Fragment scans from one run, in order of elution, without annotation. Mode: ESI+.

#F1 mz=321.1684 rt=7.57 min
81.0700(0.07) 93.0699(0.06) 95.0857(0.12) 105.0700(0.06) 107.0857(0.05) 109.0650(0.05) 109.1011(0.06) 133.1012(0.07) 145.1013(0.07) 147.1164(0.13) 159.1170(0.12) 169.1014(0.06) 173.1325(0.07) 177.0909(0.05) 201.1275(0.08) 205.1229(0.06) 215.1436(0.08) 219.1380(0.06) 257.1534(0.13) 259.1337(0.06) 259.1674(0.06) 275.1632(0.13) 285.1484(0.07) 287.1638(0.05) 303.1587(0.18) 303.1925(0.05) 305.1736(0.06) 321.1676(1.00)

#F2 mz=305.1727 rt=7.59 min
105.0700(0.03) 107.0857(0.03) 131.0858(0.03) 133.1013(0.03) 145.1009(0.06) 159.1169(0.03) 161.0964(0.03) 171.1169(0.06) 173.0964(0.02) 173.1320(0.02) 177.1273(0.09) 181.0856(0.07) 185.1332(0.03) 187.1112(0.02) 189.0910(0.03) 199.1116(0.02) 199.1470(0.02) 203.1064(0.02) 227.1430(0.03) 241.1587(0.06) 245.1538(0.03) 247.1323(0.06) 259.1693(0.08) 263.9886(0.02) 265.1412(0.03) 287.1633(0.09) 288.1658(0.03) 305.1723(1.00)

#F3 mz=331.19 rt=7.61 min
81.0702(0.08) 83.0496(0.06) 95.0492(0.08) 95.0855(0.08) 109.1011(0.07) 119.0856(0.08) 121.1013(0.07) 135.0804(0.07) 157.1016(0.06) 159.1170(0.06) 161.1080(0.06) 171.1174(0.07) 175.1125(0.08) 180.0293(0.09) 185.0966(0.06) 187.1114(0.07) 197.1316(0.06) 225.1633(0.06) 255.1357(0.06) 285.1847(0.18) 287.1639(0.06) 295.1683(0.06) 308.8985(0.06) 313.1461(0.06) 313.1793(0.34) 313.2135(0.08) 314.1788(0.07) 331.1888(1.00)

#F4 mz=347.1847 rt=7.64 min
81.0700(0.07) 83.0494(0.06) 93.0701(0.06) 95.0855(0.07) 119.0852(0.10) 121.1011(0.09) 131.0852(0.08) 135.0804(0.07) 137.0603(0.07) 145.1015(0.07) 163.0753(0.07) 169.1004(0.06) 171.1160(0.08) 173.0956(0.07) 173.1172(0.08) 185.1332(0.06) 259.1696(0.07) 271.1299(0.07) 283.1696(0.21) 285.1482(0.06) 301.1785(0.10) 311.1633(0.07) 313.1794(0.06) 329.1382(0.07) 329.1743(0.28) 330.1747(0.08) 331.1540(0.08) 347.1831(1.00)

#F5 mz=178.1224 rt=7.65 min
88.0217(0.01) 91.0542(0.16) 92.0575(0.01) 93.0700(0.01) 107.0854(0.01) 119.0491(0.50) 120.0524(0.05) 133.1012(0.03) 161.0959(0.03) 178.1226(1.00)

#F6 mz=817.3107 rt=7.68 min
91.9276(0.01) 146.0743(0.01) 317.9644(0.01) 405.1654(0.02) 409.1570(0.12) 410.1618(0.02) 431.1410(0.02) 477.1388(0.02) 537.2064(0.06) 583.2014(0.09) 584.2066(0.02) 711.2473(0.06) 712.2511(0.02) 817.3110(1.00)

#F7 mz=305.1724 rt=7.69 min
81.0702(0.09) 90.9767(0.07) 93.0701(0.07) 97.0649(0.07) 119.0855(0.12) 121.1016(0.10) 131.0852(0.09) 143.0850(0.09) 145.1012(0.11) 157.1013(0.10) 159.1169(0.10) 161.0957(0.08) 173.0968(0.08) 173.1324(0.09) 175.1115(0.09) 187.1116(0.08) 199.1485(0.08) 229.1211(0.11) 241.1585(0.09) 245.1541(0.11) 259.1684(0.16) 265.1435(0.08) 269.1541(0.10) 273.9718(0.07) 287.1649(0.20) 287.1972(0.08) 288.1664(0.10) 305.1725(1.00)

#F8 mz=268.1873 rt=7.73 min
81.0701(0.07) 85.0652(0.04) 90.9766(0.05) 95.0856(0.08) 97.0651(0.07) 107.0858(0.07) 109.1009(0.08) 121.1008(0.06) 123.0812(0.07) 125.0789(0.05) 133.1006(0.06) 145.1011(0.05) 169.2052(0.06) 251.1638(0.11) 258.9620(0.05) 268.1880(1.00)

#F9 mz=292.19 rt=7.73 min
79.0543(0.11) 81.0700(0.80) 82.0734(0.04) 91.0543(0.04) 95.0854(0.04) 105.0700(0.04) 107.0855(0.38) 109.0648(0.37) 109.1016(0.04) 119.0856(0.04) 121.0651(0.03) 121.1010(0.04) 123.0804(0.05) 126.0919(0.04) 135.0801(0.11) 145.1007(0.04) 147.1165(0.04) 153.0911(0.11) 159.1170(0.05) 171.1172(0.03) 173.0962(0.04) 184.1330(0.24) 232.1713(0.04) 233.1166(0.09) 247.1675(0.05) 275.1293(0.04) 275.1634(0.18) 292.1896(1.00)

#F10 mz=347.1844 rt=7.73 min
80.9482(0.07) 81.0702(0.08) 91.0540(0.07) 95.0489(0.07) 107.0852(0.08) 119.0854(0.19) 133.1009(0.08) 135.0803(0.07) 147.1168(0.09) 159.1162(0.09) 173.0957(0.10) 175.1483(0.08) 177.0916(0.07) 211.1486(0.07) 227.1076(0.08) 237.1629(0.07) 257.1529(0.07) 269.1536(0.07) 283.1686(0.11) 284.1718(0.08) 301.1790(0.12) 311.1624(0.09) 329.1359(0.08) 329.1742(0.31) 330.1736(0.07) 331.1535(0.09) 331.1906(0.10) 347.1830(1.00)

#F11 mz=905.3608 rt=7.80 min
107.1209(0.03) 113.0374(0.02) 113.0603(0.02) 146.9240(0.03) 277.1165(0.03) 306.0940(0.03) 369.6935(0.03) 537.2122(0.03) 573.4330(0.03) 625.2587(0.12) 698.7220(0.03) 799.3003(0.05) 822.5318(0.03) 905.3630(1.00)

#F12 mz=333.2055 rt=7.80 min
81.0698(0.17) 93.0700(0.19) 95.0853(0.21) 97.0648(0.15) 107.0855(0.43) 109.0646(0.13) 119.0856(0.43) 121.1011(0.21) 135.0802(0.19) 135.1171(0.17) 145.1012(0.35) 147.1163(0.15) 159.1168(0.14) 161.0959(0.15) 163.1125(0.21) 171.1165(0.16) 177.0908(0.15) 185.1328(0.18) 191.1055(0.13) 211.1122(0.16) 227.1443(0.16) 269.1544(0.17) 287.1652(0.15) 315.1576(0.41) 315.1955(0.69) 317.1387(0.18) 317.1725(0.14) 333.2061(1.00)

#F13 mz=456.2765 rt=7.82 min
87.0443(0.02) 95.0492(0.03) 95.0856(0.03) 107.0854(0.04) 109.1014(0.05) 113.0598(0.03) 119.0853(0.04) 133.1020(0.03) 135.1170(0.02) 137.0596(0.02) 143.0860(0.03) 145.1016(0.04) 147.1168(0.03) 148.0039(1.00) 149.0962(0.03) 157.1015(0.04) 175.1119(0.03) 243.1372(0.03) 283.1704(0.04) 331.2605(0.04) 333.1212(0.03) 415.2094(0.04) 438.2648(0.28) 439.2681(0.11) 447.3472(0.03) 456.2761(0.05)

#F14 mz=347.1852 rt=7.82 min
83.0492(0.07) 95.0489(0.06) 95.0854(0.06) 97.0645(0.05) 105.0700(0.06) 107.0856(0.11) 109.1014(0.11) 119.0858(0.09) 123.0808(0.06) 135.0808(0.06) 159.0805(0.05) 159.1172(0.07) 171.1165(0.07) 173.0954(0.07) 183.1164(0.06) 185.1322(0.08) 209.1323(0.05) 283.1690(0.21) 285.1490(0.06) 301.1784(0.17) 302.1768(0.06) 311.1654(0.06) 312.1654(0.05) 329.1741(0.50) 330.1752(0.10) 331.1534(0.30) 331.1885(0.06) 347.1837(1.00)

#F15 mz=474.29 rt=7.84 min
148.0038(1.00) 313.2484(0.03) 331.2616(0.06) 407.0604(0.05) 438.2648(0.26) 439.2672(0.10) 451.0518(0.14) 452.0549(0.05) 456.2741(0.27) 457.2777(0.09)

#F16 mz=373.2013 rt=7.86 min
80.9012(0.03) 83.8663(0.03) 93.0696(0.04) 95.0489(0.04) 95.0855(0.03) 105.0698(0.04) 109.0648(0.04) 109.1012(0.03) 119.0858(0.04) 121.1018(0.04) 133.8761(0.03) 135.0804(0.04) 147.0804(0.05) 148.1425(0.03) 151.0748(0.04) 157.1011(0.04) 159.1171(0.04) 171.1182(0.03) 176.1046(0.03) 177.9903(0.03) 191.1056(0.04) 327.1936(0.04) 330.0944(0.04) 333.1670(0.05) 342.2838(0.03) 355.1519(0.06) 355.1902(0.07) 373.1996(1.00)

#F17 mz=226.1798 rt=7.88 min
84.9599(0.17) 90.9767(1.00) 117.9797(0.06) 143.9966(0.09) 144.9919(0.02) 158.9644(0.07) 161.9694(0.06) 162.0075(0.22) 163.0022(0.08) 181.1226(0.04)

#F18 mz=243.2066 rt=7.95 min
88.1122(0.32) 90.9767(0.03) 96.0808(0.14) 100.0757(0.12) 107.9669(0.05) 121.1017(0.03) 150.9449(0.03) 155.1179(1.00) 156.1216(0.06) 162.9809(0.03) 225.1286(0.03) 225.1969(0.10) 226.1799(0.05) 226.2178(0.04) 234.0098(0.03) 243.2067(0.99)

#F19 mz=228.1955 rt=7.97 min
79.0546(0.09) 81.0700(0.51) 83.0857(0.38) 84.9597(0.08) 91.0543(0.09) 93.0700(0.13) 95.0855(1.00) 96.0889(0.12) 97.0648(0.12) 97.1011(0.25) 107.0856(0.11) 109.1012(0.70) 111.0806(0.12) 119.0853(0.21) 123.0806(0.09) 123.1165(0.10) 128.9508(0.08) 133.1011(0.29) 137.0961(0.09) 147.1169(0.13) 151.1119(0.09) 151.1484(0.12) 163.9410(0.21) 175.1481(0.63) 176.1515(0.11) 181.9513(0.17) 193.1586(0.29) 228.1963(0.13)

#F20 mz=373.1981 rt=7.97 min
81.0698(0.05) 90.9764(0.06) 95.0853(0.08) 105.0697(0.04) 107.0851(0.05) 119.9936(0.05) 121.1008(0.05) 123.0804(0.06) 133.1019(0.06) 146.8125(0.05) 159.1180(0.05) 171.1168(0.09) 173.0950(0.07) 185.1316(0.05) 187.1116(0.05) 209.1323(0.06) 269.1574(0.06) 284.7644(0.07) 312.2884(0.07) 333.1651(0.07) 355.1903(0.07) 373.2019(1.00)

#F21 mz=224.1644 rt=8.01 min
79.0544(0.04) 91.0542(0.02) 93.0700(0.11) 95.0853(0.02) 99.0443(0.02) 101.9498(0.06) 107.0855(0.04) 109.1014(0.02) 119.0492(0.02) 119.9604(0.03) 121.0647(0.07) 123.0800(0.02) 124.0869(0.04) 125.0709(0.07) 150.0914(0.04) 152.1070(0.04) 155.9746(0.04) 160.9872(0.02) 164.1071(0.24) 165.0545(0.12) 165.0907(0.02) 177.9566(0.02) 178.1227(0.04) 200.9723(0.02) 206.1540(0.64) 207.1385(0.03) 207.1575(0.12) 224.1646(1.00)

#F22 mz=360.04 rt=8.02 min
81.0187(0.37) 81.0701(0.05) 91.9255(0.03) 94.0264(0.49) 95.0343(0.05) 108.0420(0.34) 109.0501(0.05) 109.1013(0.04) 119.0854(0.04) 123.0802(0.04) 135.0797(0.04) 136.0368(0.22) 145.1010(0.05) 151.0969(0.29) 164.1050(0.11) 166.0840(0.04) 177.0912(0.04) 179.0915(0.09) 190.1198(0.16) 205.1438(0.17) 220.1307(0.04) 233.1385(1.00) 234.1415(0.26) 315.1950(0.03) 319.1526(0.04) 325.1439(0.04) 343.1536(0.05) 343.1883(0.07)

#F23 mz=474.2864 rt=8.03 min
140.0682(0.02) 148.0039(1.00) 331.2604(0.25) 332.2653(0.09) 349.2717(0.06) 407.0605(0.04) 438.2638(0.30) 439.2680(0.13) 451.0517(0.18) 452.0546(0.03) 456.2735(0.16) 457.2795(0.03)

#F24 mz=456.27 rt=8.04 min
81.0702(0.03) 87.0444(0.02) 95.0857(0.03) 107.0858(0.03) 121.1012(0.03) 133.1007(0.02) 145.1008(0.02) 148.0038(1.00) 167.1066(0.02) 285.3264(0.02) 331.2613(0.22) 332.2660(0.04) 393.9521(0.02) 438.2660(0.26) 439.2668(0.10)

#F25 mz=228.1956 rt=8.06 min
81.0701(0.42) 83.0857(0.35) 91.0543(0.07) 93.0700(0.11) 95.0856(1.00) 96.0888(0.09) 97.0648(0.10) 97.1012(0.26) 105.0699(0.08) 107.0853(0.08) 109.1012(0.59) 110.1045(0.08) 111.0805(0.11) 119.0855(0.20) 121.1010(0.07) 123.1169(0.10) 133.1011(0.20) 135.1165(0.06) 137.0961(0.09) 147.1169(0.14) 149.1325(0.07) 151.1481(0.11) 163.9405(0.10) 175.1481(0.66) 176.1519(0.12) 193.1587(0.27) 211.1696(0.07) 228.1971(0.11)

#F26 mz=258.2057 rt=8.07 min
81.0701(0.80) 83.0858(0.07) 85.0649(0.68) 91.0542(0.09) 95.0855(0.71) 96.0889(0.08) 97.0647(0.11) 97.1011(0.10) 99.0804(0.14) 105.0701(0.13) 107.0854(0.09) 119.0857(0.14) 121.1012(0.15) 123.1170(0.15) 137.1323(0.07) 147.1168(0.70) 148.1203(0.07) 165.1274(0.60) 166.1317(0.11) 182.1537(0.14) 183.1380(0.53) 184.1417(0.09) 200.1644(1.00) 201.1483(0.37) 201.1678(0.23) 202.1517(0.09) 240.1956(0.19) 240.2685(0.27)

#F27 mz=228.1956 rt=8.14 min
81.0700(0.41) 83.0857(0.34) 85.0650(0.07) 91.0543(0.06) 93.0700(0.13) 95.0856(1.00) 96.0889(0.08) 97.0648(0.08) 97.1012(0.26) 105.0699(0.06) 107.0855(0.08) 109.1012(0.62) 110.1046(0.06) 111.0804(0.11) 119.0855(0.17) 121.1012(0.06) 123.1168(0.08) 133.1011(0.21) 135.1167(0.06) 137.0961(0.07) 147.1167(0.11) 149.1324(0.07) 151.1480(0.11) 175.1481(0.64) 176.1514(0.10) 193.1587(0.28) 211.1692(0.09) 228.1965(0.13)

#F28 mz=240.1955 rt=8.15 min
79.0546(0.06) 81.0700(0.36) 82.9710(0.06) 83.0494(0.06) 83.0858(0.21) 93.0697(0.12) 95.0857(0.49) 97.0649(0.06) 97.1014(0.12) 107.0853(0.12) 109.1012(0.22) 111.0800(0.07) 119.0855(0.06) 121.1013(0.47) 123.0802(0.07) 124.1125(0.05) 135.1168(0.35) 138.1271(0.07) 142.1230(0.06) 149.1320(0.06) 159.1168(0.07) 177.1640(0.24) 187.1481(0.09) 194.1908(0.51) 195.1179(0.07) 195.1941(0.09) 197.0642(0.06) 240.1956(1.00)

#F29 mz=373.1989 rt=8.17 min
87.0443(0.05) 97.0652(0.05) 105.0697(0.05) 119.0853(0.06) 121.0647(0.06) 121.1006(0.04) 145.1007(0.05) 185.0335(0.05) 187.1495(0.05) 283.1691(0.06) 293.1535(0.06) 312.2885(0.09) 313.1774(0.06) 333.1692(0.06) 333.2053(0.04) 347.4219(0.05) 355.1892(0.06) 356.1939(0.07) 373.1997(1.00)

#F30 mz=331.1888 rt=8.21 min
81.0700(0.08) 93.0698(0.08) 95.0856(0.10) 105.0698(0.11) 109.1018(0.07) 119.0855(0.12) 121.1011(0.10) 145.1014(0.08) 147.1172(0.11) 149.0597(0.07) 159.1172(0.07) 169.1018(0.09) 171.1163(0.09) 183.1161(0.07) 187.0851(0.07) 189.0911(0.06) 209.1329(0.09) 232.8085(0.05) 269.1887(0.06) 271.1690(0.07) 285.1480(0.07) 313.1801(0.23) 331.1896(1.00)

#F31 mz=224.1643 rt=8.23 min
79.0543(0.07) 91.0540(0.05) 93.0699(0.15) 95.0853(0.04) 101.9497(0.05) 107.0852(0.05) 109.1011(0.06) 110.0599(0.03) 119.0489(0.02) 121.0646(0.11) 124.0868(0.05) 125.0707(0.08) 138.0915(0.12) 147.1165(0.02) 150.0915(0.02) 152.1071(0.03) 155.9744(0.06) 160.9868(0.05) 163.0986(0.03) 164.1071(0.24) 165.0551(0.18) 178.1220(0.02) 180.1742(0.09) 200.9720(0.07) 206.1538(0.75) 207.1383(0.02) 207.1573(0.14) 224.1643(1.00)

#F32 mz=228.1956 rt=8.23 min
81.0701(0.43) 83.0857(0.38) 85.0649(0.06) 93.0699(0.13) 95.0855(1.00) 96.0889(0.09) 97.0648(0.09) 97.1012(0.26) 105.0698(0.08) 107.0854(0.08) 109.1012(0.64) 110.1045(0.06) 111.0803(0.11) 119.0855(0.18) 121.1011(0.06) 123.1167(0.07) 133.1012(0.21) 135.1167(0.07) 137.0961(0.09) 147.1169(0.13) 149.1324(0.07) 151.1481(0.11) 175.1482(0.70) 176.1515(0.13) 193.1587(0.28) 194.1625(0.06) 211.1693(0.08) 228.1963(0.12)

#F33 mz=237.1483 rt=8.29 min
83.0495(0.20) 83.0857(0.29) 93.0700(0.09) 95.0487(0.08) 95.0857(0.24) 107.0857(0.29) 109.0649(0.09) 109.1013(0.22) 111.0441(0.30) 113.0596(0.07) 119.0855(0.08) 121.1012(0.21) 133.1012(0.10) 137.0958(0.12) 139.0758(0.10) 149.1325(0.31) 159.1169(0.10) 161.0957(0.11) 173.1331(0.10) 177.1273(0.13) 179.1062(0.53) 180.1106(0.08) 191.1433(0.11) 195.1374(0.46) 213.9227(0.12) 219.0815(0.12) 219.1381(0.24) 237.1480(1.00)

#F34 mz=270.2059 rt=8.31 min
79.0546(0.21) 81.0701(0.84) 83.0857(0.16) 85.0648(0.07) 91.0542(0.18) 93.0699(0.62) 95.0854(0.26) 97.0648(0.16) 107.0855(0.30) 111.0804(0.23) 117.0696(0.18) 121.1011(0.32) 131.0856(0.13) 133.1013(0.28) 135.0806(0.07) 135.1168(0.35) 149.1326(1.00) 150.1363(0.16) 159.1167(0.56) 160.1201(0.07) 177.1274(0.50) 178.1312(0.13) 194.1537(0.27) 195.1380(0.72) 196.1418(0.16) 212.1642(0.70) 213.1487(0.08) 213.1680(0.16)

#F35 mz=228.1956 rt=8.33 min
81.0701(0.43) 83.0856(0.37) 93.0700(0.14) 95.0856(1.00) 96.0888(0.10) 97.0649(0.08) 97.1012(0.30) 105.0700(0.08) 107.0856(0.07) 109.1012(0.63) 110.1047(0.07) 111.0804(0.10) 119.0856(0.18) 123.0804(0.06) 123.1170(0.09) 133.1011(0.20) 137.0957(0.12) 144.0445(0.06) 147.1167(0.12) 149.1321(0.08) 151.1481(0.11) 163.9401(0.09) 175.1482(0.70) 176.1511(0.14) 193.1586(0.29) 211.1684(0.11) 212.0653(0.10) 228.1965(0.12)

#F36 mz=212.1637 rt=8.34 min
79.0545(0.21) 81.0701(0.91) 83.0492(0.14) 83.0857(0.33) 84.9598(0.16) 88.0758(0.30) 88.9527(0.59) 91.0543(0.15) 93.0699(0.77) 94.0652(0.90) 95.0854(0.28) 97.0648(0.23) 107.0856(0.46) 111.0804(0.17) 117.0700(0.15) 121.1014(0.24) 129.0478(0.15) 133.1013(0.17) 135.1168(0.36) 145.0426(0.23) 147.9898(0.19) 149.1326(1.00) 150.1360(0.13) 159.1170(0.47) 172.1694(0.21) 177.1274(0.23) 195.1385(0.29) 212.1642(0.17)

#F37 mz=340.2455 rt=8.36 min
80.9482(0.03) 95.0855(0.02) 105.0700(0.02) 109.1013(0.02) 121.0649(0.02) 133.1016(0.03) 135.0796(0.02) 145.1020(0.02) 153.1902(0.02) 163.1112(0.02) 181.9978(0.02) 187.1470(0.02) 267.7415(0.02) 275.2331(0.02) 305.1741(0.03) 308.2201(0.02) 340.2460(1.00)

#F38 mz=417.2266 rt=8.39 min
81.0698(0.07) 90.9768(0.05) 107.0861(0.05) 109.1014(0.06) 121.1016(0.05) 123.0799(0.07) 133.1018(0.06) 145.1000(0.05) 157.1008(0.05) 173.0974(0.05) 177.1402(0.04) 183.1163(0.05) 318.0380(0.05) 339.1942(0.05) 355.1912(0.05) 355.3567(0.05) 357.2046(0.08) 395.0254(0.05) 399.2169(0.05) 400.1774(0.05) 417.2292(1.00)

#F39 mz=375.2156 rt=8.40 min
83.0493(0.03) 90.9766(0.04) 94.9868(0.03) 105.0706(0.03) 109.1012(0.04) 121.0652(0.03) 121.1010(0.04) 169.1003(0.05) 173.0955(0.04) 191.1085(0.04) 197.1324(0.05) 199.1115(0.05) 231.0998(0.04) 247.1314(0.03) 297.1087(0.04) 312.1638(0.04) 331.1879(0.05) 357.1672(0.04) 357.2047(0.05) 375.2164(1.00)

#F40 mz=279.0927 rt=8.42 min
80.9480(0.05) 90.9767(0.01) 95.0492(0.01) 105.0700(0.01) 107.0858(0.01) 107.9664(0.01) 119.0853(0.01) 131.0841(0.01) 135.0804(0.01) 147.1172(0.01) 149.0234(0.04) 159.1183(0.01) 173.0510(0.01) 173.0951(0.01) 187.1487(0.01) 191.1429(0.01) 201.0464(0.03) 215.1436(0.01) 219.0572(0.33) 220.0613(0.05) 243.1383(0.01) 261.1486(0.01) 279.0929(1.00)

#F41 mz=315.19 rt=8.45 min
81.0701(0.08) 82.1161(0.05) 84.9598(0.06) 87.0444(0.10) 95.0856(0.08) 109.1013(0.07) 117.0692(0.05) 119.0856(0.05) 121.1014(0.08) 123.1161(0.05) 131.0857(0.06) 145.1016(0.07) 159.1169(0.08) 171.1167(0.10) 175.1110(0.05) 185.1328(0.08) 197.1343(0.06) 213.1276(0.07) 225.1265(0.05) 232.9280(0.09) 255.1740(0.06) 269.1552(0.06) 269.1886(0.09) 275.1609(0.09) 315.1935(1.00)

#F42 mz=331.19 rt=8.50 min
91.0542(0.05) 93.0700(0.05) 95.0858(0.07) 107.0854(0.11) 113.0596(0.39) 119.0849(0.05) 121.1011(0.07) 131.0857(0.06) 133.1015(0.06) 135.0798(0.05) 161.0963(0.08) 176.7814(0.06) 181.1003(0.06) 183.1175(0.07) 195.1149(0.07) 198.9938(0.06) 208.1270(0.08) 225.1646(0.05) 240.7999(0.07) 253.1587(0.08) 285.1857(0.12) 313.1801(0.12) 331.1887(1.00)

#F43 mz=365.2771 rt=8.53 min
87.0441(0.01) 95.0857(0.01) 107.0855(0.02) 125.0960(0.02) 126.0526(0.50) 127.0559(0.02) 240.2322(0.29) 241.2355(0.05) 262.2139(0.43) 263.2173(0.10) 307.2714(0.53) 308.2747(0.14) 343.1125(0.03) 365.2776(1.00)

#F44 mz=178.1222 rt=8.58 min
88.0217(0.01) 91.0543(0.14) 92.0577(0.01) 119.0492(0.46) 120.0525(0.05) 122.0598(0.01) 178.1227(1.00)

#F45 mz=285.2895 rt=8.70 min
173.1324(0.04) 183.1743(0.04) 240.2321(1.00) 241.2354(0.23) 245.0783(0.45) 285.2895(0.52)

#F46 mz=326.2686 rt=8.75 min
81.0702(0.06) 82.0653(0.54) 83.0857(0.13) 85.0644(0.06) 93.0701(0.08) 94.0653(0.07) 95.0858(0.08) 97.1011(0.06) 105.0699(0.05) 110.0601(0.07) 111.0807(0.06) 111.1176(0.05) 112.0760(0.10) 117.0024(0.05) 123.0807(0.07) 133.1017(0.07) 157.1016(0.06) 173.1324(0.05) 181.1584(0.18) 197.1318(0.06) 216.0486(0.06) 286.2538(0.07) 295.1354(0.05) 308.2577(1.00) 309.1502(0.06) 309.2617(0.28)

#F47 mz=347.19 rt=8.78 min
80.9480(0.12) 84.9597(0.20) 90.9769(0.03) 91.0544(0.04) 103.0061(0.02) 107.0853(0.04) 109.1013(0.02) 119.0856(0.04) 121.0173(0.02) 145.1010(0.03) 185.0966(0.03) 197.0124(0.08) 207.0324(0.14) 225.0435(0.69) 225.0653(0.04) 233.0117(0.02) 243.0532(0.19) 251.0227(0.42) 256.2647(0.03) 269.0329(0.80) 283.1654(0.03) 303.1599(0.04) 307.0481(1.00) 313.1791(0.03) 325.0591(0.63) 329.1743(0.04) 331.1539(0.03) 331.1911(0.04)

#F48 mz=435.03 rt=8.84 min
83.0493(0.04) 111.0802(0.03) 121.1016(0.06) 123.1177(0.03) 135.0804(0.05) 149.0237(0.04) 187.0751(0.04) 191.2323(0.03) 193.1219(0.03) 197.0596(0.03) 209.1161(0.04) 215.0695(0.03) 221.1533(0.04) 233.0810(0.04) 235.0965(1.00) 236.1001(0.26) 247.0964(0.25) 248.0983(0.04) 257.0806(0.17) 261.1131(0.06) 262.1188(0.06) 275.0905(0.21) 289.1081(0.04) 290.1135(0.16) 291.1186(0.07) 293.1010(0.04) 308.1260(0.06) 364.0719(0.03)

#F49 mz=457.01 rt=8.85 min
91.9284(0.11) 99.0440(0.30) 161.0958(0.14) 197.0815(0.22) 261.1115(0.26) 307.1180(1.00) 308.1198(0.15) 315.0834(0.64) 330.1082(0.52) 354.4102(0.14) 427.0677(0.25) 442.0898(0.21) 447.3487(0.19)

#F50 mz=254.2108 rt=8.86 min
81.0700(0.19) 83.0859(0.17) 93.0698(0.12) 95.0855(0.24) 97.0651(0.07) 97.1013(0.11) 100.0756(0.08) 107.0857(0.14) 109.1013(0.27) 121.1014(0.20) 123.1168(0.07) 124.1120(0.07) 131.0491(0.04) 135.1170(0.18) 137.0961(0.04) 138.1275(0.12) 149.1326(0.08) 152.1429(0.13) 166.1588(0.08) 191.1789(0.14) 195.1379(0.20) 208.2059(0.34) 209.1911(0.05) 209.2090(0.06) 218.1914(0.07) 226.2166(0.08) 236.2008(0.06) 254.2113(1.00)

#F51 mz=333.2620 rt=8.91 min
81.0701(0.95) 83.0858(0.13) 85.0650(0.26) 85.1014(0.27) 93.0699(0.24) 95.0856(0.75) 105.0699(0.14) 107.0857(0.26) 109.1013(0.50) 113.0961(0.36) 119.0856(0.16) 121.1013(0.30) 123.1165(0.23) 127.1118(0.23) 133.1012(0.32) 135.1170(0.40) 137.1327(0.14) 139.1116(0.23) 147.1172(0.14) 149.1327(0.15) 151.1118(0.14) 153.1278(0.14) 169.1223(0.13) 183.1387(0.14) 187.1331(0.24) 261.2216(0.16) 279.2314(1.00) 280.2354(0.25)

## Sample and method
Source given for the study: environmental samples
Acquired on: Q Exactive
Preparation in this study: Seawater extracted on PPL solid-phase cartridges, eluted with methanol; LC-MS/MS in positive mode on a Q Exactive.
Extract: PPL solid-phase extraction
Method: positive mode
Material: seawater dissolved organic matter
Title: Marine DOM Hawaii K-Bay Survey
Tags: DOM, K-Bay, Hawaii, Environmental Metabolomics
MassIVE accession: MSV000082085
